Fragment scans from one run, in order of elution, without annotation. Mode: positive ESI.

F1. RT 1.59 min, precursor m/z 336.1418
- 84.0329:27
- 86.0130:302
- 87.9942:33
- 98.9327:26
- 103.0104:37
- 110.0290:66
- 116.9451:36
- 120.0408:914
- 121.0450:71
- 127.0116:62
- 130.0285:54
- 132.0423:99
- 143.0445:30
- 144.0459:88
- 156.0435:28
- 159.0595:242
- 160.0632:30
- 166.0565:82
- 170.0293:50
- 175.0578:25
- 188.0468:28
- 189.0596:1000
- 190.0623:67
- 215.9576:35
- 234.0433:36
- 235.0819:35
- 274.9548:39
- 292.9698:85

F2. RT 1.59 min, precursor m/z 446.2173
- 70.0145:208
- 83.9976:64
- 86.0135:372
- 86.0489:230
- 102.0119:149
- 127.0496:99
- 129.0641:156
- 143.0465:306
- 143.0826:548
- 145.0273:116
- 147.0421:61
- 148.0262:65
- 155.0477:174
- 156.0500:65
- 159.0416:71
- 163.0391:90
- 171.0460:464
- 171.0825:108
- 173.0615:61
- 187.0433:184
- 189.0586:244
- 197.0983:96
- 201.0976:74
- 258.0885:101
- 276.1002:1000
- 277.1042:206
- 288.1024:525
- 289.1046:107

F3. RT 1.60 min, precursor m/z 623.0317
- 155.0488:35
- 289.9273:39
- 331.9394:67
- 351.9486:55
- 353.9428:43
- 393.9605:120
- 413.9695:91
- 415.9644:97
- 455.9814:121
- 457.9742:44
- 475.9887:159
- 477.9837:274
- 540.0035:756
- 541.0066:84
- 558.0155:237
- 623.0326:1000

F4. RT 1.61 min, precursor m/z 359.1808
- 70.0135:46
- 72.0287:24
- 84.0343:24
- 86.0132:294
- 86.0500:191
- 104.9903:133
- 116.0300:27
- 120.0423:40
- 127.0503:34
- 129.0635:35
- 130.0123:60
- 143.0450:42
- 143.0827:365
- 147.0409:95
- 155.0469:23
- 159.0425:27
- 163.0446:102
- 164.0507:28
- 166.0532:34
- 171.0519:30
- 171.0830:30
- 183.0828:53
- 189.0592:1000
- 190.0619:121
- 234.0432:32
- 244.1091:124
- 245.1095:33
- 246.0646:33

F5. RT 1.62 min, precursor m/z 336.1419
- 67.9977:45
- 70.0142:43
- 83.9955:26
- 84.0340:26
- 86.0130:284
- 103.0098:47
- 110.0308:43
- 116.9480:40
- 120.0407:734
- 121.0442:62
- 127.0124:35
- 129.0644:27
- 130.0287:28
- 132.0427:66
- 143.0474:38
- 144.0470:74
- 155.0500:28
- 159.0598:213
- 166.0513:44
- 170.0303:35
- 171.0461:47
- 173.0268:30
- 189.0586:1000
- 190.0625:39
- 233.1068:40
- 235.0874:43
- 274.9557:26
- 292.9673:54

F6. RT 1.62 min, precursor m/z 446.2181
- 70.0154:86
- 83.9955:84
- 84.0316:59
- 86.0136:468
- 86.0501:246
- 102.0125:85
- 129.0645:149
- 143.0461:367
- 143.0830:474
- 147.0443:106
- 148.0281:81
- 155.0478:172
- 159.0454:103
- 163.0387:112
- 171.0468:420
- 171.0795:81
- 172.0481:143
- 187.0376:70
- 189.0592:168
- 197.0981:59
- 205.0527:111
- 217.0953:91
- 258.0905:138
- 276.1018:1000
- 277.1039:163
- 278.1047:58
- 288.1003:415
- 289.1055:105

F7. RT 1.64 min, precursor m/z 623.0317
- 289.9268:43
- 331.9386:75
- 351.9453:60
- 393.9620:123
- 413.9679:84
- 415.9634:112
- 455.9816:129
- 457.9782:39
- 475.9890:138
- 477.9839:275
- 478.9828:38
- 540.0034:777
- 541.0049:98
- 558.0142:262
- 559.0151:39
- 623.0319:1000

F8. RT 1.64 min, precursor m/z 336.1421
- 67.9973:23
- 70.0142:22
- 86.0132:298
- 86.0507:46
- 103.0116:25
- 110.0282:20
- 120.0412:695
- 121.0429:31
- 130.0266:34
- 132.0426:66
- 134.9629:21
- 143.0429:26
- 144.0491:27
- 159.0592:90
- 166.0544:61
- 170.0274:39
- 175.0581:24
- 189.0592:1000
- 190.0626:55
- 215.9650:24
- 235.0856:27
- 292.9712:41

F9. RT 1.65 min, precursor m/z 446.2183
- 70.0149:95
- 86.0135:325
- 86.0496:126
- 102.0114:44
- 127.0484:63
- 129.0294:53
- 129.0647:79
- 130.0128:42
- 143.0458:329
- 143.0827:324
- 144.0871:83
- 148.0258:121
- 155.0501:112
- 157.0649:40
- 159.0456:40
- 163.0399:86
- 171.0460:429
- 171.0825:114
- 187.0452:76
- 189.0591:186
- 197.1021:44
- 205.0575:97
- 231.0723:37
- 258.0888:110
- 276.1010:1000
- 277.1056:99
- 288.1037:279
- 289.1021:55

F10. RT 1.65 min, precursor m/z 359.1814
- 70.0146:68
- 83.9969:69
- 86.0129:361
- 86.0490:250
- 104.9906:156
- 112.0462:47
- 120.0428:51
- 127.0515:57
- 130.0120:149
- 143.0456:55
- 143.0821:376
- 147.0427:113
- 148.0258:59
- 155.0834:40
- 159.0471:60
- 163.0435:243
- 164.0480:71
- 171.0491:52
- 183.0817:52
- 189.0593:1000
- 190.0633:90
- 244.1075:252
- 245.1091:43
- 246.0545:40
- 247.1092:52
- 252.1104:48
- 255.0701:45
- 298.0913:53

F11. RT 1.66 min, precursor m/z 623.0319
- 127.0493:47
- 289.9250:40
- 331.9387:87
- 351.9466:83
- 353.9471:42
- 393.9606:155
- 395.9547:39
- 413.9672:110
- 415.9637:134
- 455.9812:183
- 457.9768:42
- 475.9881:189
- 477.9835:327
- 540.0031:867
- 541.0060:121
- 558.0151:339
- 623.0316:1000

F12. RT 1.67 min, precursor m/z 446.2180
- 70.0136:44
- 86.0135:300
- 86.0495:109
- 102.0125:38
- 127.0464:44
- 129.0263:38
- 129.0628:47
- 130.0127:71
- 143.0457:219
- 143.0824:387
- 145.0263:82
- 148.0263:138
- 155.0492:93
- 159.0441:48
- 163.0392:72
- 171.0457:333
- 171.0820:224
- 172.0488:67
- 173.0623:51
- 187.0795:64
- 189.0583:111
- 197.0996:44
- 205.0564:198
- 213.0622:40
- 258.0887:102
- 276.1011:1000
- 277.1028:104
- 288.1011:98

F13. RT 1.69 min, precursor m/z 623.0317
- 127.0491:37
- 155.0487:40
- 289.9251:48
- 331.9392:77
- 351.9471:67
- 353.9439:38
- 393.9604:168
- 413.9688:95
- 415.9615:94
- 455.9808:133
- 457.9772:48
- 475.9874:149
- 477.9844:296
- 478.9825:42
- 540.0031:761
- 541.0062:79
- 558.0139:259
- 559.0178:36
- 623.0322:1000

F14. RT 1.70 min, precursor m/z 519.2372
- 86.0493:750
- 117.0272:141
- 127.0127:200
- 129.0269:156
- 129.0645:179
- 143.0830:226
- 145.0245:881
- 147.0405:245
- 148.0262:125
- 169.1027:129
- 171.0816:161
- 173.0269:610
- 189.0600:177
- 197.1028:230
- 198.0614:248
- 215.1118:159
- 229.0926:227
- 244.0742:306
- 258.1248:491
- 259.0700:143
- 262.0842:1000
- 359.2155:298
- 375.1757:204
- 402.1881:173
- 430.1835:136
- 450.1534:684
- 451.1568:172
- 501.2248:138

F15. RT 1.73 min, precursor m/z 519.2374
- 86.0494:483
- 102.0104:71
- 127.0114:217
- 143.0824:203
- 145.0265:574
- 147.0408:233
- 157.0655:73
- 171.0829:204
- 173.0249:725
- 189.0581:205
- 198.0613:198
- 215.1144:271
- 216.0730:123
- 226.0595:131
- 229.0951:131
- 244.0708:222
- 258.1243:243
- 259.0753:79
- 262.0830:1000
- 263.0869:140
- 286.1211:122
- 327.1568:81
- 359.2158:275
- 375.1794:152
- 430.1901:70
- 450.1544:402
- 501.2255:126
- 519.2368:159

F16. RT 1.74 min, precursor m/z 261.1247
- 83.9973:227
- 86.0500:122
- 98.9315:1000
- 100.9635:30
- 102.9234:32
- 116.9454:759
- 118.9781:51
- 130.0110:40
- 130.0507:30
- 132.0652:33
- 134.9606:444
- 136.9631:31
- 136.9934:51
- 142.0139:42
- 152.9739:375
- 156.9945:58
- 158.9640:35
- 167.9529:28
- 169.0551:45
- 174.9588:37
- 176.9781:66
- 179.0113:69
- 180.9917:43
- 182.9761:52
- 185.9665:121
- 194.9889:169
- 198.0882:46
- 200.9923:125

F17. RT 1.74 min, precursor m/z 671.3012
- 141.0684:33
- 155.0474:69
- 169.0684:74
- 171.0449:84
- 189.0584:52
- 205.0570:52
- 226.0964:86
- 244.1081:53
- 260.1079:32
- 268.1112:45
- 276.1010:148
- 311.1580:93
- 315.1518:350
- 316.1529:77
- 339.1528:219
- 372.1761:71
- 394.1615:38
- 396.1770:129
- 454.1993:48
- 467.2295:40
- 485.2294:1000
- 486.2331:227
- 525.2316:55
- 543.2432:122
- 544.2422:43
- 545.2546:42
- 582.2473:42
- 671.3033:140

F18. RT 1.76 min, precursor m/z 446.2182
- 83.9972:36
- 86.0132:257
- 86.0498:163
- 102.0111:36
- 129.0280:79
- 130.0130:73
- 141.0324:24
- 143.0462:247
- 143.0829:1000
- 144.0861:86
- 145.0264:26
- 148.0259:355
- 149.0299:27
- 159.0441:42
- 163.0399:53
- 170.0131:91
- 171.0461:312
- 171.0826:395
- 172.0492:40
- 172.0846:25
- 187.0429:131
- 189.0599:40
- 205.0557:451
- 206.0585:42
- 242.1290:39
- 258.0880:104
- 276.1013:650
- 277.1048:95

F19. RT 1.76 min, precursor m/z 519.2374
- 86.0497:780
- 102.0112:96
- 117.0262:119
- 127.0114:243
- 143.0833:239
- 145.0258:499
- 146.0313:90
- 147.0424:351
- 171.0464:98
- 171.0820:148
- 173.0253:801
- 187.0428:111
- 189.0580:127
- 198.0586:252
- 215.1145:98
- 216.0731:95
- 226.0586:97
- 240.1139:117
- 244.0704:371
- 258.1253:126
- 259.0724:89
- 262.0836:1000
- 286.1217:166
- 359.2178:156
- 373.1619:128
- 375.1751:247
- 450.1526:550
- 519.2389:100

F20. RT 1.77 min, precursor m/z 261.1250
- 83.9963:147
- 84.0331:39
- 86.0508:63
- 98.9315:1000
- 100.9648:59
- 102.0113:45
- 110.0314:34
- 116.9460:581
- 118.9794:132
- 120.0406:31
- 130.0127:39
- 132.0648:131
- 134.9597:414
- 136.9916:139
- 137.9948:32
- 139.9686:41
- 144.0472:34
- 152.9729:308
- 156.9932:70
- 158.9668:32
- 176.9757:58
- 182.9792:53
- 185.9665:114
- 194.9904:139
- 198.0861:35
- 200.9500:34
- 200.9906:259
- 213.0666:33

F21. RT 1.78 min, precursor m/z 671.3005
- 127.0505:50
- 141.0673:57
- 145.0269:46
- 155.0483:107
- 159.0439:42
- 169.0662:89
- 171.0444:179
- 189.0607:87
- 226.0938:84
- 242.0546:41
- 268.1105:144
- 276.1006:78
- 283.1239:57
- 311.1575:65
- 315.1541:251
- 316.1513:47
- 339.1555:211
- 340.1550:59
- 353.1263:45
- 368.1828:59
- 372.1767:96
- 396.1845:64
- 397.1651:52
- 485.2314:1000
- 486.2345:356
- 525.2361:51
- 543.2383:112
- 671.3029:153

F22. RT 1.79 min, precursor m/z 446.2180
- 86.0132:259
- 86.0496:176
- 101.0280:21
- 102.0121:44
- 129.0287:65
- 130.0129:124
- 143.0458:228
- 143.0830:1000
- 144.0863:117
- 145.0258:36
- 148.0267:322
- 159.0437:28
- 163.0400:69
- 170.0141:73
- 171.0455:283
- 171.0822:383
- 172.0507:22
- 172.0858:27
- 185.0960:21
- 187.0432:118
- 189.0585:35
- 205.0556:443
- 206.0588:40
- 217.0947:29
- 242.1281:55
- 258.0883:94
- 276.1006:714
- 277.1024:72

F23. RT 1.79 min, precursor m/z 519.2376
- 86.0489:566
- 90.0079:75
- 127.0119:148
- 143.0846:160
- 145.0257:492
- 147.0422:265
- 157.0666:63
- 171.0460:68
- 173.0254:561
- 174.0255:84
- 189.0596:74
- 198.0597:128
- 215.1151:71
- 216.0726:70
- 229.0960:94
- 240.1099:82
- 244.0729:278
- 258.1268:143
- 262.0844:1000
- 263.0878:115
- 286.1196:92
- 373.1592:68
- 375.1732:200
- 430.1879:64
- 432.2041:75
- 450.1532:218
- 501.2225:80
- 519.2358:114

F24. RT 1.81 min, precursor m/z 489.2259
- 70.0142:263
- 86.0119:105
- 86.0487:217
- 102.0119:152
- 131.0797:259
- 141.0675:108
- 148.0249:105
- 157.0287:210
- 171.0466:193
- 183.0836:116
- 187.0430:171
- 187.0791:179
- 189.0587:122
- 199.0456:206
- 208.0712:147
- 209.0326:112
- 212.0685:218
- 216.0734:371
- 226.0575:128
- 227.0435:119
- 242.1272:192
- 244.0713:527
- 245.0915:1000
- 246.0937:156
- 294.1293:113
- 318.1146:337
- 359.1094:154
- 385.1637:154

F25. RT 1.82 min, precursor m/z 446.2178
- 83.9966:24
- 86.0133:214
- 86.0493:204
- 102.0115:42
- 129.0287:42
- 130.0121:103
- 143.0462:223
- 143.0829:1000
- 144.0476:32
- 144.0861:86
- 145.0274:32
- 148.0261:322
- 149.0285:28
- 159.0437:39
- 163.0397:40
- 170.0142:61
- 171.0461:286
- 171.0824:334
- 172.0876:29
- 187.0429:109
- 189.0604:33
- 205.0562:462
- 206.0592:45
- 242.1297:67
- 258.0883:138
- 276.1008:625
- 277.1039:79

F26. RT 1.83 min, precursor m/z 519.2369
- 86.0496:445
- 102.0124:65
- 112.0461:82
- 117.0243:59
- 127.0112:165
- 143.0833:131
- 145.0255:419
- 147.0415:397
- 159.0419:68
- 171.0829:95
- 173.0256:621
- 189.0598:86
- 192.0614:60
- 198.0607:229
- 215.1108:81
- 216.0728:140
- 226.0579:72
- 229.0964:83
- 244.0734:269
- 258.1251:206
- 262.0840:1000
- 263.0815:85
- 286.1220:116
- 373.1595:72
- 375.1773:222
- 450.1511:325
- 451.1558:108
- 501.2156:106

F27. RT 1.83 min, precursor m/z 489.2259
- 70.0140:117
- 86.0143:125
- 86.0499:307
- 102.0112:200
- 131.0803:212
- 148.0273:165
- 157.0288:137
- 166.0537:116
- 171.0463:231
- 181.0291:103
- 185.0271:112
- 187.0790:110
- 189.0577:156
- 199.0436:211
- 201.0974:149
- 212.0673:182
- 216.0739:450
- 226.0551:109
- 227.0426:175
- 229.0995:177
- 244.0706:286
- 245.0922:1000
- 246.0941:214
- 246.1225:127
- 256.1110:106
- 294.1261:150
- 318.1161:258
- 359.1084:244

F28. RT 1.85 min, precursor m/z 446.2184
- 86.0132:240
- 86.0494:139
- 101.0284:25
- 102.0115:48
- 129.0278:66
- 130.0127:110
- 143.0464:211
- 143.0828:1000
- 144.0489:22
- 144.0863:124
- 145.0247:26
- 148.0266:290
- 159.0445:23
- 163.0404:45
- 170.0150:80
- 171.0464:239
- 171.0819:389
- 172.0493:21
- 172.0864:44
- 187.0433:108
- 189.0586:31
- 205.0564:375
- 206.0591:39
- 231.0755:21
- 242.1295:56
- 258.0891:108
- 276.1012:604
- 277.1041:89

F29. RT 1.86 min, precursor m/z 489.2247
- 86.0503:281
- 87.0077:155
- 102.0120:161
- 131.0817:262
- 148.0267:153
- 157.0288:225
- 166.0546:115
- 171.0472:335
- 181.0315:142
- 187.0815:184
- 189.0601:157
- 199.0449:195
- 201.0966:133
- 209.0282:113
- 209.0686:119
- 212.0669:254
- 216.0730:532
- 226.0577:265
- 227.0424:167
- 229.0943:186
- 244.0715:483
- 245.0909:1000
- 246.0970:227
- 256.1080:117
- 318.1128:251
- 324.0682:127
- 358.1249:148
- 359.1080:201

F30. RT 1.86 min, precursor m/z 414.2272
- 70.0143:159
- 72.0316:96
- 86.0120:118
- 102.0107:89
- 110.0353:56
- 127.0483:513
- 128.0324:62
- 129.0647:83
- 143.0822:375
- 145.0255:73
- 155.0482:773
- 167.0507:100
- 171.0809:190
- 173.0609:113
- 187.0798:1000
- 188.0834:131
- 189.0585:102
- 209.0676:55
- 215.1150:195
- 226.0936:128
- 227.0794:128
- 244.1069:695
- 255.1240:64
- 283.1278:69
- 292.9692:103
- 331.1982:71
- 353.1697:121
- 354.1737:56

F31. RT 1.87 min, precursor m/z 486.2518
- 70.0138:123
- 86.0120:62
- 86.0493:190
- 87.0077:73
- 131.0799:235
- 143.0462:67
- 148.0281:81
- 169.0692:51
- 171.0441:135
- 181.0693:55
- 187.0435:56
- 187.0799:128
- 189.0573:127
- 199.0458:82
- 208.0748:51
- 212.0675:137
- 216.0748:193
- 225.1013:72
- 226.0586:77
- 227.0426:88
- 242.1276:126
- 244.0734:107
- 244.1099:64
- 245.0919:1000
- 246.0945:145
- 318.1172:154
- 359.1097:57
- 368.1373:55

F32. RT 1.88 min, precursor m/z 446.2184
- 86.0130:218
- 86.0496:187
- 102.0111:57
- 129.0280:67
- 130.0121:105
- 143.0465:206
- 143.0826:1000
- 144.0484:21
- 144.0855:99
- 145.0260:39
- 148.0261:313
- 149.0307:34
- 159.0447:23
- 163.0401:65
- 170.0140:84
- 171.0460:250
- 171.0826:351
- 172.0498:33
- 172.0865:38
- 187.0432:86
- 189.0588:44
- 205.0563:401
- 206.0578:33
- 242.1294:46
- 258.0895:100
- 259.0941:21
- 276.1011:663
- 277.1031:85

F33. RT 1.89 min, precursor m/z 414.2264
- 70.0143:189
- 72.0308:76
- 84.0329:47
- 86.0113:47
- 102.0126:48
- 127.0487:607
- 128.0501:56
- 129.0667:59
- 139.0495:65
- 143.0831:379
- 155.0485:678
- 156.0516:131
- 167.0523:78
- 171.0471:49
- 171.0822:142
- 173.0591:67
- 187.0802:1000
- 188.0811:100
- 189.0597:108
- 209.0641:51
- 215.1147:112
- 226.0941:104
- 227.0815:81
- 244.1084:477
- 245.1080:70
- 292.9710:52
- 331.2021:72
- 353.1677:117

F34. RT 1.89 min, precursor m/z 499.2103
- 70.0140:258
- 145.0251:106
- 147.0429:119
- 155.0493:125
- 157.0649:1000
- 157.0987:126
- 158.0657:158
- 167.0497:125
- 169.0305:200
- 171.0823:113
- 173.0238:106
- 173.0618:107
- 185.0627:179
- 187.0436:110
- 189.0579:270
- 214.0946:131
- 224.0764:133
- 234.0842:108
- 266.0940:254
- 325.1346:244
- 331.1478:220
- 335.1192:590
- 336.1218:206
- 353.1287:277
- 392.1497:280
- 410.1606:156
- 454.2705:120
- 499.2070:110

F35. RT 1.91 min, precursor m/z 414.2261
- 70.0140:187
- 72.0306:97
- 86.0139:38
- 127.0486:496
- 128.0331:49
- 129.0644:57
- 139.0517:43
- 143.0462:51
- 143.0823:366
- 155.0486:511
- 156.0497:60
- 167.0500:77
- 169.0667:40
- 171.0455:50
- 171.0828:97
- 173.0263:47
- 187.0795:1000
- 188.0823:115
- 198.0949:41
- 215.1131:69
- 226.0957:122
- 227.0811:91
- 244.1076:402
- 245.1105:108
- 255.1278:34
- 292.9691:56
- 337.0912:53
- 353.1674:64

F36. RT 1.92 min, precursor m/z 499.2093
- 70.0137:271
- 143.0487:98
- 147.0422:141
- 155.0488:116
- 157.0648:1000
- 167.0498:213
- 169.0297:114
- 173.0622:102
- 185.0630:193
- 187.0786:153
- 189.0584:248
- 238.0974:118
- 242.0926:188
- 242.1286:112
- 256.1099:105
- 266.0929:239
- 267.0955:122
- 313.1319:95
- 325.1414:347
- 331.1496:201
- 332.1512:101
- 335.1222:375
- 336.1236:98
- 353.1357:133
- 364.1472:183
- 371.1776:101
- 392.1463:330
- 481.2007:201

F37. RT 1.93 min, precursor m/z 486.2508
- 70.0145:114
- 83.9972:90
- 86.0130:62
- 86.0498:244
- 129.0652:76
- 131.0814:305
- 143.0458:72
- 143.0824:72
- 155.0479:100
- 157.0277:76
- 171.0464:166
- 187.0789:223
- 189.0602:90
- 208.0733:79
- 209.0307:59
- 212.0669:66
- 216.0736:205
- 225.0970:75
- 226.0585:120
- 229.0929:73
- 242.1298:104
- 244.0706:182
- 245.0918:1000
- 246.0961:144
- 318.1154:218
- 319.1179:59
- 355.1462:86
- 359.1094:102

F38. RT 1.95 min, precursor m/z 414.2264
- 70.0141:142
- 72.0295:50
- 86.0129:60
- 102.0123:47
- 127.0481:439
- 139.0533:36
- 143.0456:30
- 143.0844:274
- 144.0872:34
- 155.0484:634
- 156.0508:65
- 167.0496:83
- 171.0483:55
- 171.0828:140
- 173.0629:35
- 187.0799:1000
- 188.0819:94
- 189.0579:67
- 215.1146:62
- 226.0954:65
- 227.0803:80
- 228.1131:52
- 244.1079:551
- 245.1116:62
- 255.1266:31
- 292.9691:94
- 337.0950:36
- 353.1712:119

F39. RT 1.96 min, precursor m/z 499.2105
- 70.0135:275
- 147.0417:157
- 155.0495:136
- 157.0642:1000
- 158.0679:183
- 167.0489:109
- 169.0304:153
- 173.0625:90
- 185.0634:250
- 187.0811:85
- 189.0598:155
- 214.0968:100
- 224.0816:105
- 242.0913:94
- 242.1212:85
- 266.0933:113
- 313.1337:113
- 325.1361:118
- 329.1420:87
- 331.1473:140
- 335.1219:501
- 336.1284:93
- 347.1219:105
- 353.1338:292
- 364.1479:270
- 392.1492:347
- 393.1480:93
- 410.1506:88

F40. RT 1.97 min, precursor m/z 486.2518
- 70.0131:72
- 84.0341:45
- 86.0130:88
- 86.0495:215
- 131.0796:152
- 141.0307:37
- 143.0833:40
- 148.0255:55
- 171.0456:115
- 187.0801:113
- 189.0601:134
- 199.0454:66
- 205.0558:79
- 208.0732:97
- 209.0677:40
- 212.0658:37
- 214.1342:37
- 216.0744:107
- 225.0986:73
- 226.0574:39
- 229.0973:52
- 242.1293:64
- 244.0721:63
- 244.1053:37
- 245.0920:1000
- 246.0957:89
- 318.1148:194
- 355.1483:50

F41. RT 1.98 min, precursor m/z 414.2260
- 70.0126:85
- 72.0292:38
- 86.0492:60
- 102.0110:39
- 127.0484:551
- 128.0503:51
- 129.0634:61
- 139.0517:40
- 143.0828:396
- 144.0893:45
- 155.0483:645
- 156.0506:75
- 167.0508:41
- 171.0478:39
- 171.0819:99
- 187.0796:1000
- 188.0838:96
- 189.0593:38
- 215.1136:45
- 226.0963:55
- 227.0811:47
- 228.1100:33
- 244.1081:512
- 245.1114:54
- 283.1232:41
- 292.9661:49
- 331.2073:55
- 353.1743:97

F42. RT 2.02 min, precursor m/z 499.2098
- 70.0146:232
- 116.0298:97
- 127.0483:140
- 129.0664:103
- 141.0319:105
- 145.0258:95
- 147.0418:102
- 155.0484:113
- 157.0643:1000
- 158.0712:93
- 167.0498:166
- 171.0460:97
- 185.0634:173
- 189.0553:128
- 224.0790:133
- 242.0942:106
- 242.1263:97
- 266.0962:237
- 313.1372:114
- 325.1356:429
- 331.1502:205
- 335.1198:363
- 336.1254:87
- 353.1328:155
- 364.1506:163
- 371.1813:85
- 392.1447:259
- 410.1529:117

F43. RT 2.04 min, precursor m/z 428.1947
- 70.0143:243
- 102.0117:386
- 124.0006:89
- 127.0492:375
- 141.0304:563
- 155.0481:407
- 159.0446:1000
- 169.0295:97
- 175.0878:130
- 183.1198:113
- 187.0431:542
- 189.0603:228
- 198.0615:87
- 199.0459:89
- 199.0810:150
- 200.0760:99
- 212.0764:83
- 227.0786:109
- 244.0707:123
- 255.1233:270
- 269.1217:84
- 272.1512:92
- 278.1296:415
- 284.1065:170
- 312.1543:267
- 329.1796:624
- 330.1826:138
- 364.1597:89

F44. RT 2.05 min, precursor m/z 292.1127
- 84.0338:34
- 84.9920:27
- 98.9337:31
- 118.0260:81
- 123.0043:30
- 130.0273:55
- 132.0430:111
- 132.9215:44
- 136.0381:122
- 142.0292:36
- 143.0379:41
- 144.0462:171
- 145.0492:27
- 146.0255:498
- 147.0290:73
- 150.9352:111
- 158.0503:23
- 159.0598:153
- 160.0453:30
- 165.0246:48
- 168.9494:42
- 170.0304:95
- 182.0541:30
- 188.0434:1000
- 189.0461:93
- 191.9434:58
- 205.0690:26
- 209.9557:57

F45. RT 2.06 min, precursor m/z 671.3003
- 86.0143:63
- 127.0494:34
- 155.0476:60
- 169.0673:91
- 171.0466:206
- 189.0588:47
- 218.0907:28
- 226.0969:77
- 266.0935:47
- 268.1087:45
- 283.1289:26
- 311.1570:89
- 315.1506:293
- 316.1522:35
- 325.1364:27
- 339.1518:208
- 340.1563:42
- 355.1524:35
- 372.1797:86
- 373.1815:30
- 396.1739:64
- 467.2198:34
- 485.2307:1000
- 486.2361:230
- 525.2302:62
- 582.2654:27
- 669.3358:32
- 671.3057:89

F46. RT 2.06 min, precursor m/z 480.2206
- 86.0125:224
- 101.0279:439
- 127.0480:205
- 129.0279:523
- 129.0643:1000
- 141.0298:146
- 155.0488:223
- 171.0472:179
- 173.0257:597
- 175.0779:172
- 186.0942:454
- 187.0802:248
- 189.0611:541
- 242.0919:187
- 244.0745:336
- 244.1070:269
- 260.1026:150
- 270.0915:298
- 290.1154:171
- 299.1549:693
- 301.0952:234
- 302.0930:150
- 327.1162:197
- 344.1468:151
- 414.1872:247
- 418.2170:155
- 471.2112:222
- 475.2487:155

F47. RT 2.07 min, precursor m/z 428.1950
- 70.0141:195
- 86.0499:109
- 102.0121:333
- 115.0478:73
- 127.0481:473
- 141.0304:483
- 155.0489:575
- 159.0445:1000
- 160.0463:88
- 169.0311:119
- 171.0469:106
- 175.0888:172
- 183.1205:113
- 187.0433:399
- 189.0593:237
- 199.0829:133
- 212.0769:89
- 227.0804:90
- 240.1494:71
- 244.0712:106
- 255.1253:216
- 269.1251:92
- 272.1526:126
- 278.1307:361
- 283.0849:73
- 284.1125:88
- 312.1529:208
- 329.1796:562

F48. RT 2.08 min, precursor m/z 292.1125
- 83.9973:28
- 84.0343:34
- 98.9313:24
- 110.0289:30
- 115.0096:75
- 116.9473:27
- 118.0241:61
- 120.0427:30
- 130.0284:114
- 132.0439:114
- 132.9198:57
- 136.0390:68
- 142.0284:33
- 144.0454:198
- 146.0251:518
- 147.0281:67
- 150.9345:121
- 152.9710:29
- 159.0599:214
- 160.0640:25
- 170.0292:100
- 182.0504:31
- 188.0425:1000
- 189.0462:174
- 191.9445:57
- 205.0707:63
- 209.9569:48
- 246.1033:26

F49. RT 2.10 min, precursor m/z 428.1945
- 70.0138:188
- 83.9981:93
- 86.0499:95
- 102.0111:321
- 124.0007:95
- 127.0489:623
- 141.0306:612
- 155.0484:720
- 159.0443:1000
- 169.0276:133
- 171.0449:115
- 175.0900:115
- 183.1205:168
- 187.0431:498
- 189.0597:239
- 199.0823:129
- 200.0743:122
- 227.0796:108
- 240.1483:88
- 244.0729:146
- 255.1255:282
- 268.1467:129
- 272.1533:111
- 278.1304:256
- 284.1054:101
- 312.1518:195
- 329.1799:777
- 330.1811:182

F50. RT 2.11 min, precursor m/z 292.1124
- 98.9326:30
- 115.0101:20
- 116.9486:27
- 118.0244:47
- 120.0413:65
- 130.0276:102
- 132.0436:127
- 132.9214:62
- 136.0395:44
- 144.0450:115
- 146.0248:445
- 147.0285:78
- 148.0304:21
- 150.9355:86
- 158.0526:29
- 159.0584:177
- 165.0234:24
- 170.0305:52
- 183.0614:26
- 187.0587:23
- 188.0427:1000
- 189.0454:130
- 205.0705:36
- 246.1021:26

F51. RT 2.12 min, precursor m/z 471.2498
- 70.0137:367
- 86.0131:178
- 86.0493:93
- 127.0488:699
- 129.0638:116
- 141.0662:160
- 143.0841:227
- 145.0255:82
- 147.0417:184
- 155.0479:1000
- 167.0491:87
- 169.0672:192
- 171.0464:256
- 171.0827:140
- 173.0598:124
- 183.0832:82
- 187.0798:379
- 189.0594:814
- 198.0964:174
- 201.0982:215
- 226.0952:424
- 228.1096:107
- 244.1070:952
- 245.0915:214
- 301.1360:636
- 410.1979:72
- 427.2369:69
- 430.1958:84

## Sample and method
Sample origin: Paenibacillus peoriae
Mass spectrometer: impact HD
Extract: water
Setting: growth temperature 28 C
Medium: DSMZ medium 514
Strain: DSM 8320
Data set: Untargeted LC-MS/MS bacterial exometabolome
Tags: Natural products
